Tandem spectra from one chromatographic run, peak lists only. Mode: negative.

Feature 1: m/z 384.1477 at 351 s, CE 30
- 238.080 <10000>
- 251.114 <4890>
- 242.068 <3840>
- 127.053 <3479>
- 269.124 <2025>
- 205.983 <1771>
- 145.061 <1487>
- 126.018 <1039>

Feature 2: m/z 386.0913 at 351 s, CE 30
- 61.989 <10000>
- 59.011 <766>
- 144.076 <598>

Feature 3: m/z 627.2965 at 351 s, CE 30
- 583.267 <10000>
- 564.935 <2461>
- 141.020 <1845>
- 512.271 <1171>
- 61.989 <815>

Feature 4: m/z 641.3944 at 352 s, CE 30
- 641.399 <10000>
- 614.330 <356>
- 623.293 <215>

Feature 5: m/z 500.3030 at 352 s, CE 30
- 482.298 <10000>
- 256.126 <5465>
- 128.040 <4379>
- 145.061 <4113>
- 145.094 <3839>
- 158.047 <3719>
- 256.136 <3644>
- 271.195 <2999>
- 400.873 <2735>
- 259.125 <733>

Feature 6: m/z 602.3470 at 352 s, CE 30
- 602.351 <10000>
- 572.338 <1272>
- 572.356 <333>
- 217.097 <128>
- 584.302 <126>
- 584.347 <126>
- 558.289 <123>
- 384.297 <102>
- 572.311 <83>

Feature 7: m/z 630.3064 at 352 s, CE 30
- 612.299 <10000>

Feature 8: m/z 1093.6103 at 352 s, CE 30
- 1040.216 <10000>

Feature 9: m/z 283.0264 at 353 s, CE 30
- 59.014 <10000>
- 201.023 <5806>
- 157.037 <3552>
- 156.983 <789>

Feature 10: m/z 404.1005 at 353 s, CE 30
- 61.989 <10000>

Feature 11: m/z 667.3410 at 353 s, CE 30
- 667.340 <10000>
- 623.327 <1289>
- 665.205 <1065>
- 623.306 <515>

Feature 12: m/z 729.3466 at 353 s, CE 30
- 729.342 <10000>
- 729.374 <7778>

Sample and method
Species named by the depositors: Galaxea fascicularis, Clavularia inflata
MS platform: ABI Sciex 6600 TripleTOF
Treatment: control (27 °C)
Time: 72 h
Material: whole coral holobiont
Method: HILIC, negative mode
Sample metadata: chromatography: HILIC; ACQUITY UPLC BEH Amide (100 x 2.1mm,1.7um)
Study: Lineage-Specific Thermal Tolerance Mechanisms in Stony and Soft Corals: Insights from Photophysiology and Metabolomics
